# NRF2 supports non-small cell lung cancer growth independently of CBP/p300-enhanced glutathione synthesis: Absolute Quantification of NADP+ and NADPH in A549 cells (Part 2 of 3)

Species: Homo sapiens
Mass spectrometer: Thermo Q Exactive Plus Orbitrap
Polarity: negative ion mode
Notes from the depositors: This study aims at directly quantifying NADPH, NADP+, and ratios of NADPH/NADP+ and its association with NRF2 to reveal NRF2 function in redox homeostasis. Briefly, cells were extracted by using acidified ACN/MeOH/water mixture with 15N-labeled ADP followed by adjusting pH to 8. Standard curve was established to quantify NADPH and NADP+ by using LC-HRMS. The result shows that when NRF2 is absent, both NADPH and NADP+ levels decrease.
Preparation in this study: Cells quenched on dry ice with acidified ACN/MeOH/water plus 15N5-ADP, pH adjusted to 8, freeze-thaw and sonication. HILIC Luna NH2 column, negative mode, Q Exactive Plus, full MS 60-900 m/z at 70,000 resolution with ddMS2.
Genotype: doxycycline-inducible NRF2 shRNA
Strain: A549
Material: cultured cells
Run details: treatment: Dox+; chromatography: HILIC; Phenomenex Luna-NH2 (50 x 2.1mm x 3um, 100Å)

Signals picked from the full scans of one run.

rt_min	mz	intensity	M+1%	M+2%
1.37	290.088	6.8e4	-	-
1.37	176.981	6.6e4	-	-
1.38	112.986	1.7e6	4	-
1.38	82.954	1.3e6	-	-
1.38	102.957	8.4e5	-	-
1.38	162.839	5.8e5	-	-
1.38	160.842	5.4e5	-	-
1.38	136.892	4.3e5	-	-
1.38	84.952	4.0e5	-	-
1.38	170.073	3.2e5	-	-
1.38	172.081	3.2e5	-	-
1.38	132.868	2.7e5	-	-
1.38	167.837	1.7e5	-	-
1.38	164.836	1.6e5	-	-
1.38	169.834	1.6e5	-	-
1.38	178.051	1.6e5	-	-
1.38	171.832	1.0e5	-	-
1.38	236.902	8.8e4	-	-
1.38	136.864	8.5e4	-	-
1.38	197.808	7.0e5	-	-
1.38	175.043	6.7e5	-	-
1.38	195.811	5.2e5	-	-
1.38	199.805	3.6e5	-	-
1.38	260.946	2.6e5	-	-
1.38	172.095	2.5e5	-	-
1.38	141.011	2.3e5	-	-
1.38	250.917	1.9e5	-	-
1.38	132.921	1.1e5	-	-
1.38	152.946	8.4e4	-	-
1.38	141.009	8.2e4	-	-
1.38	201.802	7.2e4	-	-
1.38	132.901	6.7e4	-	-
1.39	286.912	1.3e6	-	-
1.39	61.989	1.1e6	-	-
1.39	288.909	5.7e5	-	-
1.39	233.924	3.7e5	-	-
1.39	234.922	2.7e5	-	-
1.39	287.912	1.9e5	-	-
1.39	194.989	1.7e5	-	-
1.39	252.915	1.2e5	-	-
1.39	257.070	9.0e4	-	-
1.39	135.971	1.1e6	-	-
1.39	94.981	6.7e5	-	-
1.39	172.096	3.5e5	-	-
1.39	150.948	2.5e5	-	-
1.39	132.947	1.6e5	-	-
1.39	268.902	1.5e5	-	-
1.39	155.002	1.4e5	-	-
1.39	268.182	1.2e5	-	-
1.39	74.962	1.2e5	-	-
1.39	228.151	9.6e4	-	-
1.39	262.943	9.3e4	-	-
1.39	342.949	8.3e4	-	-
1.39	243.042	8.1e4	-	-
1.39	154.038	8.1e4	-	-
1.39	211.065	7.8e4	-	-
1.39	350.948	6.8e4	-	-
1.40	142.975	1.5e6	4	8
1.40	209.005	1.0e6	9	-
1.40	274.962	3.8e5	8	32
1.40	174.095	2.7e5	-	-
1.40	121.030	2.0e5	-	-
1.40	226.135	1.7e5	-	-
1.40	198.976	1.5e5	-	-
1.40	224.979	1.5e5	-	-
1.40	306.982	1.0e5	-	-
1.40	276.992	1.0e5	-	-
1.40	290.936	8.8e4	-	-
1.40	266.963	7.8e4	-	-
1.40	332.921	7.7e4	-	-
1.40	200.973	7.1e4	-	-
1.40	186.104	1.1e6	-	-
1.40	73.030	3.5e5	-	-
1.40	284.268	1.5e5	-	-
1.40	173.108	1.1e5	-	-
1.40	172.101	7.4e4	-	-
1.40	264.971	6.4e4	-	-
1.41	99.007	7.3e5	-	-
1.41	94.981	6.2e5	-	-
1.41	352.978	6.4e4	-	-
1.41	172.082	3.1e5	-	-
1.41	291.008	2.3e5	-	-
1.41	124.002	2.2e5	-	-
1.41	320.997	1.5e5	-	-
1.41	68.996	1.2e5	-	-
1.41	280.979	9.8e4	-	-
1.41	96.977	9.6e4	-	-
1.41	227.202	8.1e4	-	-
1.42	255.233	7.1e5	-	-
1.42	238.994	5.5e5	7	8
1.42	173.086	5.5e5	14	-
1.42	215.139	3.6e5	-	-
1.42	172.081	3.4e5	-	-
1.42	300.965	1.9e5	-	-
1.42	221.060	1.6e5	-	-
1.42	356.965	1.3e5	-	-
1.42	238.911	1.2e5	-	-
1.42	254.968	7.3e4	-	-
1.43	283.265	6.4e5	-	-
1.43	222.937	1.1e5	-	-
1.43	333.060	5.7e5	10	-
1.44	248.940	1.4e5	-	-
1.45	99.007	1.4e6	-	-
1.45	146.046	1.4e6	-	-
1.45	61.989	1.1e6	-	-
1.45	166.994	5.3e5	-	-
1.45	384.099	3.3e5	16	-
1.45	330.943	6.8e4	-	-
1.45	357.105	6.7e4	-	-
1.46	82.954	1.1e6	-	-
1.46	132.982	8.2e5	-	-
1.46	246.981	5.9e5	-	-
1.46	160.977	5.4e5	-	-
1.46	273.128	1.8e5	25	-
1.46	232.966	1.3e5	-	-
1.46	302.948	1.3e5	-	-
1.46	278.929	1.1e5	-	-
1.46	248.997	1.1e5	-	-
1.46	142.996	1.0e5	-	-
1.46	426.962	8.0e4	-	-
1.46	158.971	7.6e4	-	-
1.46	206.929	7.2e4	-	-
1.46	436.976	7.2e4	-	-
1.46	286.917	6.7e4	-	-
1.46	99.007	1.5e6	3	-
1.46	132.031	1.2e6	-	-
1.46	94.981	7.7e5	-	-
1.46	262.955	5.4e5	-	-
1.46	196.984	4.2e5	6	8
1.46	220.945	4.1e5	-	-
1.46	263.013	3.6e5	-	-
1.46	204.971	2.3e5	-	-
1.46	328.985	2.2e5	9	-
1.46	344.959	2.1e5	-	-
1.46	278.987	1.7e5	-	-
1.46	220.887	1.7e5	-	-
1.46	386.115	1.5e5	12	-
1.46	204.913	1.4e5	-	-
1.46	236.919	1.4e5	-	-
1.46	84.991	9.8e4	-	-
1.46	360.933	8.3e4	-	-
1.46	410.988	8.0e4	-	-
1.46	360.990	7.2e4	-	-
1.47	135.971	1.1e6	-	-
1.47	169.978	1.4e5	-	-
1.47	345.016	1.1e5	-	-
1.47	421.002	1.1e5	-	-
1.47	286.974	1.0e5	-	-
1.48	137.997	6.9e4	-	-
1.48	141.025	6.8e4	-	-
1.49	88.041	2.9e5	-	-
1.49	150.983	1.1e5	-	-
1.49	183.993	9.4e5	-	-
1.49	108.007	8.7e4	-	-
1.49	198.955	7.5e4	-	-
1.49	318.922	6.3e4	-	-
1.50	193.036	3.9e5	6	-
1.50	359.104	1.5e5	-	-
1.50	272.970	1.0e5	-	-
1.51	76.970	3.5e5	-	-
1.51	135.971	1.0e6	-	-
1.51	60.993	1.1e5	-	-
1.51	71.014	7.4e4	-	-
1.52	168.028	1.8e6	-	-
1.52	175.043	1.4e6	-	-
1.52	94.981	8.5e5	-	-
1.52	256.996	3.1e5	-	-
1.52	338.999	1.7e5	-	-
1.52	141.983	1.5e5	-	-
1.52	265.996	1.3e5	-	-
1.52	332.982	1.2e5	-	-
1.52	108.021	7.9e4	-	-
1.52	184.996	6.4e4	-	-
1.52	151.026	1.5e6	6	-
1.52	354.973	8.8e4	-	-
1.53	82.954	1.7e6	-	-
1.53	287.052	2.2e5	-	-
1.53	241.146	6.6e4	-	-
1.53	154.013	8.4e5	6	-
1.53	169.986	8.9e4	-	-
1.54	76.970	3.5e5	-	-
1.55	88.041	1.4e6	-	-
1.55	312.002	2.6e5	-	-
1.55	357.088	1.9e5	-	-
1.55	71.014	1.3e5	-	-
1.55	122.023	1.0e5	-	-
1.55	200.018	7.2e4	-	-
1.55	215.983	6.7e4	-	-
1.55	184.002	4.5e5	-	-
1.55	318.019	6.7e4	-	-
1.56	89.025	4.9e5	-	-
1.56	103.060	1.4e5	-	-
1.56	214.034	6.8e5	-	-
1.56	236.015	4.7e5	-	-
1.56	115.004	1.9e5	-	-
1.56	331.046	1.2e5	-	-
1.56	341.991	1.1e5	-	-
1.56	71.014	1.1e5	-	-
1.56	290.024	9.0e4	-	-
1.56	202.004	6.4e4	-	-
